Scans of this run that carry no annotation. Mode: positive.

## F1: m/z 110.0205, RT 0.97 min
productMz <- c(77.9963, 87.0757, 88.0065, 99.1361, 101.1370, 110.0225)
rel_int <- c(58, 20, 100, 13, 24, 73)

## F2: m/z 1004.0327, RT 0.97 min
productMz <- c(378.8898, 481.9640, 518.8257, 531.6380, 631.5927, 641.7859, 789.9970, 851.2554, 858.1165, 867.5498, 935.0465, 943.9920, 945.0031, 945.5048, 945.5600, 945.7490, 948.7748, 959.9189)
rel_int <- c(8, 15, 9, 11, 7, 13, 10, 5, 16, 8, 6, 100, 36, 8, 5, 5, 9, 8)

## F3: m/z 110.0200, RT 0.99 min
productMz <- c(87.0039, 90.0040, 99.0121, 110.0176)
rel_int <- c(100, 46, 52, 23)

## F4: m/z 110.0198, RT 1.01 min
productMz <- c(77.9969, 87.0022, 96.0103, 99.0120)
rel_int <- c(61, 84, 82, 100)

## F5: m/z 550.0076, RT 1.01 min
productMz <- c(115.9594, 133.9674, 187.9903, 213.0392, 229.9459, 265.8004, 335.8115, 345.3693, 360.3077, 386.9717, 461.0062, 523.5938, 526.0175, 526.9907, 527.9888, 528.4943, 531.6595, 536.9854)
rel_int <- c(16, 13, 16, 13, 12, 21, 11, 14, 13, 15, 11, 15, 16, 100, 13, 22, 16, 14)

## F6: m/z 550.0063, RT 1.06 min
productMz <- c(115.9585, 218.2037, 285.1642, 339.1909, 353.9417, 367.7606, 421.1692, 453.9614, 479.4856, 479.8974, 510.0737, 526.9979, 527.5067, 527.9728, 528.5120, 531.3625, 537.4737, 538.4877)
rel_int <- c(48, 25, 29, 22, 20, 28, 20, 20, 28, 22, 19, 100, 49, 19, 24, 18, 18, 25)

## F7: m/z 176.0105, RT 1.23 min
productMz <- c(96.9629, 111.9690, 114.9727, 117.0286, 130.0033, 132.9876, 133.9285, 135.9465, 151.9348, 158.0041, 158.9560, 159.0028, 159.9676, 170.9536, 176.0135)
rel_int <- c(15, 11, 13, 5, 11, 17, 14, 12, 16, 100, 19, 42, 13, 12, 53)

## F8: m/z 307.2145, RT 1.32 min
productMz <- c(106.9951, 121.0069, 139.0243, 197.9538, 218.8708, 239.1223, 258.8688, 270.2292, 289.2330, 307.2154)
rel_int <- c(31, 28, 27, 19, 36, 20, 27, 20, 23, 100)

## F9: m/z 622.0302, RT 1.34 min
productMz <- c(185.9562, 227.9272, 229.9216, 245.9417, 290.9277, 309.9534, 331.9666, 351.9552, 352.0309, 368.9307, 393.9774, 415.9688, 455.9852, 477.9868, 478.0106, 540.0082, 558.0061, 622.0294)
rel_int <- c(3, 2, 3, 3, 3, 3, 2, 3, 2, 2, 3, 3, 3, 2, 2, 13, 3, 100)

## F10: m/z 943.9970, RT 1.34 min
productMz <- c(301.1468, 448.9550, 558.1839, 598.9507, 760.1198, 864.6843, 943.9944)
rel_int <- c(6, 8, 3, 10, 10, 6, 100)

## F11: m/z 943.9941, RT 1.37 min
productMz <- c(570.7219, 645.5121, 722.0018, 739.7459, 834.9583, 846.8145, 892.8232, 938.3958, 943.9946)
rel_int <- c(11, 11, 13, 4, 6, 9, 5, 4, 100)

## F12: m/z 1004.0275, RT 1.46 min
productMz <- c(237.9867, 396.6939, 593.6284, 917.9944, 922.0275, 943.9872, 944.0511, 944.9984, 945.4863)
rel_int <- c(10, 5, 18, 5, 7, 100, 16, 33, 6)

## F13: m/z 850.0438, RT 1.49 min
productMz <- c(138.0568, 227.9275, 228.1279, 236.9556, 304.9196, 391.9287, 486.9605, 523.9355, 619.7907, 655.9634, 675.9734, 677.0038, 695.9740, 741.6980, 807.9963, 808.0809, 809.0126, 850.0555)
rel_int <- c(20, 40, 16, 23, 17, 15, 17, 19, 15, 20, 31, 29, 25, 18, 100, 19, 29, 43)

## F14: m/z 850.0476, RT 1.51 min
productMz <- c(155.9767, 164.9588, 166.9297, 247.9934, 319.9332, 402.8937, 469.9793, 472.9393, 473.9383, 514.9088, 564.0004, 570.7627, 591.9640, 655.9654, 675.9775, 807.9940, 809.0179, 850.0374)
rel_int <- c(9, 10, 9, 9, 10, 8, 8, 8, 8, 8, 9, 7, 13, 7, 13, 100, 15, 26)

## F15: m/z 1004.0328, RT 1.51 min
productMz <- c(339.0307, 602.0206, 651.7420, 714.7562, 739.7168, 789.9222, 933.5558, 941.7604, 944.0007, 944.0832, 945.0231, 945.3505, 945.4565, 945.9824, 950.0110, 957.9771)
rel_int <- c(16, 12, 11, 11, 15, 9, 15, 18, 100, 5, 35, 10, 5, 7, 6, 12)

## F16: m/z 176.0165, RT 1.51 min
productMz <- c(114.0127, 116.9786, 135.9474, 158.0005, 176.0132)
rel_int <- c(12, 19, 13, 100, 19)

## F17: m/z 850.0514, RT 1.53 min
productMz <- c(226.0992, 250.9166, 320.9181, 335.9415, 355.0039, 363.9495, 377.9780, 409.9395, 411.8960, 480.8211, 533.9259, 578.9156, 675.9720, 808.0019, 808.3268, 808.9979, 816.6760, 850.0610)
rel_int <- c(24, 9, 8, 9, 12, 10, 12, 8, 9, 11, 9, 11, 9, 100, 10, 13, 8, 18)

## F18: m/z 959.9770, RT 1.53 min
productMz <- c(226.1103, 295.9857, 523.8659, 538.8680, 539.9355, 663.8627, 808.7818, 809.2090, 837.6861, 950.3658)
rel_int <- c(78, 100, 49, 81, 71, 86, 79, 51, 86, 21)

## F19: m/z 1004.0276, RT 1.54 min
productMz <- c(264.1852, 731.2495, 760.5667, 869.8421, 941.9923, 943.9935, 944.0574, 945.0137, 945.2805, 945.9971, 957.1428)
rel_int <- c(6, 9, 5, 4, 4, 100, 11, 14, 4, 8, 4)

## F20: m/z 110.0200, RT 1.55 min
productMz <- c(81.9944, 87.0066, 101.0217, 110.0170)
rel_int <- c(35, 26, 9, 100)

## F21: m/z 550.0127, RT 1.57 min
productMz <- c(113.9614, 133.9740, 222.9739, 253.0298, 258.8969, 302.8367, 334.8084, 431.9431, 453.9680, 454.9732, 469.1518, 483.2902, 511.0927, 526.9986, 527.4677, 527.5009, 538.5125, 539.0007)
rel_int <- c(21, 35, 26, 15, 23, 20, 16, 14, 20, 22, 11, 15, 13, 100, 34, 17, 43, 21)

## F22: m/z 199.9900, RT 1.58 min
productMz <- c(106.9927, 117.9365, 128.9506, 158.9599, 159.9454, 160.9578, 176.0037, 176.9823, 194.9713)
rel_int <- c(58, 20, 13, 100, 18, 5, 13, 31, 13)

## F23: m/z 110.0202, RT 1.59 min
productMz <- c(87.0049, 90.0046, 90.8938, 99.0932, 99.9885, 110.0196)
rel_int <- c(61, 38, 6, 4, 4, 100)

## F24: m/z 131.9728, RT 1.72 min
productMz <- c(113.9645, 114.9702, 131.9736)
rel_int <- c(100, 19, 10)

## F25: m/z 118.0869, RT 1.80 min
productMz <- c(77.0055, 109.9602, 118.0876)
rel_int <- c(16, 16, 100)

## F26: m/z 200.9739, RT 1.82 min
productMz <- c(114.9645, 133.9907, 141.9534, 156.9838, 158.9589, 159.9129, 159.9619, 160.1411, 186.1592, 200.9716)
rel_int <- c(25, 32, 4, 38, 100, 7, 32, 27, 25, 31)

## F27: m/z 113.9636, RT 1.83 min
productMz <- c(113.0652, 113.9455, 113.9618, 114.0583, 114.0907)
rel_int <- c(18, 18, 100, 17, 20)

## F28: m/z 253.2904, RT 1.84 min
productMz <- c(113.1378, 113.9644, 191.0068, 196.0226, 210.9479, 236.9403, 237.1122, 246.8273, 249.8897)
rel_int <- c(60, 65, 70, 59, 63, 45, 100, 17, 36)

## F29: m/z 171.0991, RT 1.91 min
productMz <- c(107.9602, 128.9484, 130.0031, 130.9801, 132.0021, 143.1188, 149.9414, 171.0996)
rel_int <- c(20, 10, 21, 20, 18, 19, 45, 100)

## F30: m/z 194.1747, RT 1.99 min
productMz <- c(107.0477, 135.0484, 152.9622)
rel_int <- c(100, 63, 57)

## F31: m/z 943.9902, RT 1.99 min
productMz <- c(511.7098, 648.6032, 721.5057, 761.6991, 789.9716, 818.8104, 880.9595, 943.9903)
rel_int <- c(13, 9, 10, 9, 6, 9, 12, 100)

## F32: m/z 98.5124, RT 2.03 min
productMz <- c(83.2671, 83.4944, 83.8029, 90.9516, 98.5115)
rel_int <- c(18, 5, 7, 41, 100)

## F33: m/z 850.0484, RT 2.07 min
productMz <- c(228.9107, 270.9341, 355.0556, 372.0996, 383.0652, 388.9960, 500.9967, 515.9585, 519.3475, 614.9194, 655.9791, 667.5151, 670.7654, 675.9760, 808.0059, 808.2935, 808.9869, 810.1199)
rel_int <- c(12, 13, 12, 10, 14, 11, 18, 11, 13, 11, 12, 16, 11, 24, 100, 14, 20, 11)

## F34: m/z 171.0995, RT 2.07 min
productMz <- c(130.0089, 130.9663, 131.0637, 134.1012, 147.9909, 148.0126, 150.0224, 154.9556, 171.0993)
rel_int <- c(12, 8, 6, 2, 4, 5, 4, 2, 100)

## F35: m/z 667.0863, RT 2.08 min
productMz <- c(274.9422, 291.9081, 302.6741, 351.9598, 373.9727, 393.9715, 408.9442, 415.9725, 425.5105, 455.9939, 475.9890, 477.9933, 558.0312, 569.4600, 608.8900, 609.0336, 622.0242, 623.0134)
rel_int <- c(7, 5, 4, 6, 5, 10, 6, 7, 6, 9, 10, 12, 8, 8, 7, 6, 100, 7)

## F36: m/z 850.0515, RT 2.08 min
productMz <- c(140.0680, 245.9173, 269.9383, 381.9450, 381.9943, 424.1355, 500.9920, 550.8708, 564.0476, 564.9688, 583.9713, 589.8354, 655.9564, 675.9911, 807.9979, 809.0793, 810.0180, 850.0531)
rel_int <- c(16, 14, 9, 10, 11, 18, 7, 7, 13, 18, 11, 11, 12, 14, 100, 17, 19, 47)

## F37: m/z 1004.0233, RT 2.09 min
productMz <- c(194.1315, 307.2155, 592.6766, 696.7053, 732.1605, 832.3267, 861.7104, 876.1035, 937.1631, 943.9967, 944.9989, 946.0532, 966.3397)
rel_int <- c(12, 7, 4, 5, 9, 8, 9, 8, 7, 100, 18, 9, 5)

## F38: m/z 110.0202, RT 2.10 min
productMz <- c(82.9973, 87.0031, 90.0033, 110.0213)
rel_int <- c(62, 97, 11, 100)

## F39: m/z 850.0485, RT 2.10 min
productMz <- c(239.1005, 370.9782, 402.9629, 420.9095, 424.9565, 444.7801, 451.9586, 526.5994, 527.7246, 542.8635, 633.0011, 675.9621, 675.9972, 695.9807, 766.3571, 807.9997, 808.9913, 850.0427)
rel_int <- c(12, 10, 10, 11, 14, 11, 10, 13, 14, 7, 18, 13, 12, 10, 8, 100, 10, 72)

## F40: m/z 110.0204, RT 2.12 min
productMz <- c(87.0047, 90.0092, 96.0079, 98.9144, 110.0225)
rel_int <- c(100, 39, 35, 9, 35)

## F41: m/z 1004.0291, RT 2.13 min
productMz <- c(550.4493, 552.7651, 823.6673, 838.6335, 861.3729, 888.8701, 893.3789, 894.9436, 924.1035, 943.8920, 943.9938, 944.2063, 944.9550, 945.1020, 972.5459, 985.0144, 988.4086)
rel_int <- c(12, 13, 10, 13, 14, 10, 17, 16, 9, 9, 100, 23, 30, 9, 5, 9, 5)

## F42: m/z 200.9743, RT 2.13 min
productMz <- c(118.9852, 133.9898, 137.9657, 154.0864, 158.9027, 158.9595, 159.9666, 160.0198, 177.9532, 177.9791, 179.0242, 181.9832, 182.9638)
rel_int <- c(27, 28, 23, 15, 18, 44, 16, 16, 28, 23, 25, 19, 100)

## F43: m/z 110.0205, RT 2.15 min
productMz <- c(77.9958, 87.0049, 90.0077, 90.9464, 96.0133, 99.0107, 110.0207)
rel_int <- c(53, 37, 35, 28, 9, 44, 100)

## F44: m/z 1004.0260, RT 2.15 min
productMz <- c(492.8791, 619.8782, 667.7407, 762.5561, 802.8933, 805.1019, 834.4276, 912.7265, 943.9956, 944.9689, 945.0129, 946.6608, 947.0032)
rel_int <- c(10, 9, 5, 5, 12, 5, 5, 5, 100, 11, 11, 10, 5)

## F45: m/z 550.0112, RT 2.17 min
productMz <- c(115.9616, 238.9566, 247.9321, 254.9435, 298.8859, 301.7627, 321.9309, 333.1400, 337.9355, 364.0211, 411.9287, 432.9268, 446.8045, 512.0414, 518.4940, 526.9977, 527.4992, 538.9835)
rel_int <- c(48, 22, 35, 19, 23, 19, 26, 30, 18, 25, 22, 27, 17, 17, 21, 100, 47, 28)

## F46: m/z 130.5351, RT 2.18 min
productMz <- c(110.0165, 112.0691, 113.0608, 113.9641, 119.0131)
rel_int <- c(64, 61, 100, 47, 12)

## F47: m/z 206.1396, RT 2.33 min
productMz <- c(163.1312, 164.9422, 178.9983, 181.9507, 186.9586, 187.0594, 206.1365)
rel_int <- c(9, 9, 11, 7, 18, 13, 100)

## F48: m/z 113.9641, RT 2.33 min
productMz <- c(113.0698, 113.9632, 114.0901, 114.1149)
rel_int <- c(15, 100, 70, 17)

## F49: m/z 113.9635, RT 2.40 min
productMz <- c(91.0555, 113.9631)
rel_int <- c(2, 100)

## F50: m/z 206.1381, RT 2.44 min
productMz <- c(114.9715, 138.9614, 141.9581, 145.9261, 159.9712, 176.9727, 180.1554, 186.9585, 188.1244, 193.0685, 206.1410)
rel_int <- c(15, 7, 9, 9, 10, 11, 14, 12, 17, 4, 100)

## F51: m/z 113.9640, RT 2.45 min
productMz <- c(97.0650, 113.9630)
rel_int <- c(30, 100)

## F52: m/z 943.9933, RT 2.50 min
productMz <- c(281.1168, 326.9804, 416.8444, 564.6572, 598.7996, 698.7794, 704.7073, 713.0145, 714.8612, 756.6885, 785.6055, 838.1943, 898.0136, 916.7399, 926.8467, 943.9907)
rel_int <- c(12, 13, 9, 15, 9, 7, 8, 7, 8, 8, 12, 10, 6, 5, 8, 100)

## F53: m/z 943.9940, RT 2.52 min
productMz <- c(311.0891, 357.9793, 401.7473, 428.9834, 583.8064, 593.6526, 641.0281, 686.3237, 704.1414, 762.6858, 842.7822, 851.5263, 859.7872, 908.8871, 921.9891, 943.9897)
rel_int <- c(15, 10, 30, 23, 15, 13, 13, 12, 15, 6, 8, 13, 11, 11, 25, 100)

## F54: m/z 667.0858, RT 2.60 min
productMz <- c(268.9377, 290.9283, 391.9744, 477.9940, 540.0105, 582.7509, 622.0300, 622.1431, 623.0331)
rel_int <- c(4, 5, 4, 5, 16, 6, 100, 9, 9)

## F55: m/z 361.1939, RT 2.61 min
productMz <- c(143.0089, 165.0850, 177.0874, 183.0606, 192.1088, 195.1008, 207.0987, 218.0747, 223.1025, 239.1260, 257.1349, 267.1286, 285.1462, 299.1560, 300.1594, 317.1597, 347.1764, 359.1433)
rel_int <- c(15, 25, 22, 18, 25, 16, 23, 20, 41, 16, 16, 100, 67, 29, 19, 21, 26, 19)

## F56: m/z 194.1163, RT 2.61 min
productMz <- c(148.9889, 170.9130, 194.1157)
rel_int <- c(22, 4, 100)

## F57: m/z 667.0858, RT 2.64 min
productMz <- c(248.9297, 274.9274, 280.1060, 287.9443, 290.9513, 332.9377, 347.8268, 391.9778, 393.9601, 418.8105, 482.2665, 504.5285, 507.8253, 540.0161, 585.1610, 598.1586, 622.0260, 623.0247)
rel_int <- c(8, 6, 5, 5, 6, 8, 6, 6, 7, 6, 8, 6, 6, 12, 5, 7, 100, 30)

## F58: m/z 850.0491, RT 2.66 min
productMz <- c(225.1114, 236.9680, 388.9870, 391.9359, 447.0010, 454.7801, 524.8327, 535.0745, 543.8975, 563.7631, 563.9773, 570.1367, 590.3234, 655.9689, 808.0066, 809.0159, 831.4057, 850.0524)
rel_int <- c(7, 5, 6, 7, 6, 5, 6, 6, 6, 6, 7, 5, 7, 10, 100, 8, 6, 25)

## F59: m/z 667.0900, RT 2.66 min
productMz <- c(218.0253, 227.9231, 268.9787, 269.9418, 332.9674, 359.1401, 399.1066, 413.9858, 477.1628, 477.9780, 541.0029, 558.0236, 590.4013, 622.0297, 623.0074, 623.0522, 630.8501, 654.1747)
rel_int <- c(9, 8, 8, 13, 6, 5, 6, 7, 7, 5, 7, 13, 5, 100, 8, 7, 6, 9)

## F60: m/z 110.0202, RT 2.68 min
productMz <- c(77.9987, 82.9961, 99.0132, 99.9497, 110.0197)
rel_int <- c(18, 25, 26, 15, 100)

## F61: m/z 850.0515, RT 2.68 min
productMz <- c(228.9088, 276.9722, 287.9416, 387.8661, 392.9248, 422.6916, 431.9538, 558.6114, 563.9615, 568.7351, 577.8907, 594.4257, 676.0150, 808.0037, 809.0051, 811.0157, 822.9219, 850.0449)
rel_int <- c(8, 8, 8, 6, 8, 6, 7, 12, 11, 7, 9, 6, 15, 100, 8, 6, 8, 27)

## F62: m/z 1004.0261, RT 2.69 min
productMz <- c(238.9606, 319.2286, 342.7575, 343.8763, 379.1927, 385.1891, 414.9166, 447.8975, 463.2722, 477.1255, 797.9321, 894.3007, 930.9060, 944.0008, 944.9897, 947.8544, 967.9380, 977.9840)
rel_int <- c(16, 20, 12, 14, 12, 15, 22, 10, 11, 17, 13, 6, 16, 100, 18, 7, 8, 18)

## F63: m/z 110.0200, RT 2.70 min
productMz <- c(87.0029, 96.0102, 97.9185, 99.0122, 110.0187)
rel_int <- c(80, 27, 7, 51, 100)

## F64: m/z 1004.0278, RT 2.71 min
productMz <- c(86.0977, 213.0117, 577.9064, 667.7482, 696.7219, 802.0597, 912.0352, 944.0038, 944.9963, 945.9622, 1001.9453)
rel_int <- c(10, 9, 6, 5, 11, 9, 11, 100, 15, 7, 5)

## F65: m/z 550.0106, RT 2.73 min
productMz <- c(102.0562, 113.9641, 115.9569, 133.9740, 156.9863, 215.9426, 239.8847, 287.9735, 291.9355, 295.1023, 321.9369, 352.9298, 503.3013, 526.9974, 527.5041, 535.9918, 539.0106, 547.3512)
rel_int <- c(17, 19, 38, 13, 23, 21, 10, 12, 16, 10, 12, 11, 11, 100, 23, 11, 19, 11)

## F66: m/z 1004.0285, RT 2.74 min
productMz <- c(221.0959, 273.1218, 422.9891, 580.1400, 605.6487, 653.6111, 675.7269, 677.7591, 797.9250, 807.6007, 837.2617, 843.8328, 847.4014, 856.8415, 943.9971, 944.9427, 944.9957, 945.9901)
rel_int <- c(13, 12, 8, 5, 9, 5, 13, 7, 9, 9, 11, 7, 12, 9, 100, 6, 9, 15)

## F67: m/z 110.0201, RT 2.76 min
productMz <- c(87.0024, 88.0238, 99.0174, 110.0204)
rel_int <- c(56, 12, 39, 100)

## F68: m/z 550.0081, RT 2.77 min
productMz <- c(115.9494, 115.9600, 131.0708, 162.0340, 222.7899, 248.9243, 262.0360, 299.0612, 299.9245, 345.0184, 482.5211, 503.3364, 519.4840, 526.9988, 527.4977, 527.9939, 538.5143, 539.5056)
rel_int <- c(19, 27, 20, 18, 28, 21, 19, 18, 20, 19, 30, 33, 19, 100, 24, 35, 50, 19)

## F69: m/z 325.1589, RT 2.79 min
productMz <- c(83.0874, 194.0349, 263.1303, 268.9403, 278.8628, 279.9867, 302.9015, 309.2060, 320.7504, 325.1548)
rel_int <- c(12, 15, 9, 11, 9, 10, 12, 9, 9, 100)

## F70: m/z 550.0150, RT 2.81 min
productMz <- c(112.0539, 115.9574, 133.9704, 149.9414, 156.9855, 173.0436, 177.1120, 209.0504, 229.9176, 321.9358, 393.0674, 486.0694, 525.9924, 526.9943, 527.5071, 527.9947, 538.5068, 538.9980)
rel_int <- c(11, 18, 15, 7, 8, 10, 9, 8, 24, 12, 8, 8, 20, 100, 32, 25, 15, 14)

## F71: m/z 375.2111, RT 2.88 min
productMz <- c(151.0770, 163.0727, 166.0893, 177.0884, 192.1010, 195.0967, 207.1007, 208.0986, 239.1244, 267.1308, 279.1312, 284.1526, 285.1451, 299.1449, 313.0093, 343.1787, 344.2050, 361.1942)
rel_int <- c(10, 100, 10, 39, 9, 17, 27, 9, 34, 42, 15, 10, 17, 11, 9, 29, 12, 16)

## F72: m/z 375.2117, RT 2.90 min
productMz <- c(151.0726, 163.0719, 165.0878, 166.0888, 177.0867, 195.0992, 207.1003, 238.1067, 239.1219, 267.1339, 267.1921, 271.1447, 283.1552, 303.8946, 311.1596, 314.1634, 343.1819, 361.1904)
rel_int <- c(15, 78, 63, 9, 36, 39, 47, 11, 32, 94, 11, 11, 19, 12, 38, 22, 100, 27)

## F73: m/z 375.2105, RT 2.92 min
productMz <- c(163.0725, 164.0719, 165.0883, 177.0884, 195.0970, 207.0964, 235.1011, 239.1268, 267.1329, 271.1635, 282.1300, 283.1518, 285.1406, 311.1588, 314.1565, 343.1815, 344.1773, 361.1956)
rel_int <- c(59, 20, 34, 11, 15, 33, 9, 18, 100, 9, 13, 24, 29, 24, 14, 97, 14, 39)

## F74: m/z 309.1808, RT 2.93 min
productMz <- c(115.0764, 120.0792, 121.0135, 151.0748, 181.8619, 182.9520, 259.8678, 269.0222, 270.9765, 285.8622, 287.9307, 290.1987, 307.2107, 309.1769)
rel_int <- c(11, 12, 13, 10, 9, 9, 7, 8, 8, 6, 12, 6, 22, 100)

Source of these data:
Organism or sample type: Homo sapiens
Acquired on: maXis
Extract: methanol-water (4:1)
Material: saliva
Clinical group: severe dental caries
Dentition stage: Mixed
Method: C18 reverse phase, ESI positive, maXis
Title: Children Saliva
MassIVE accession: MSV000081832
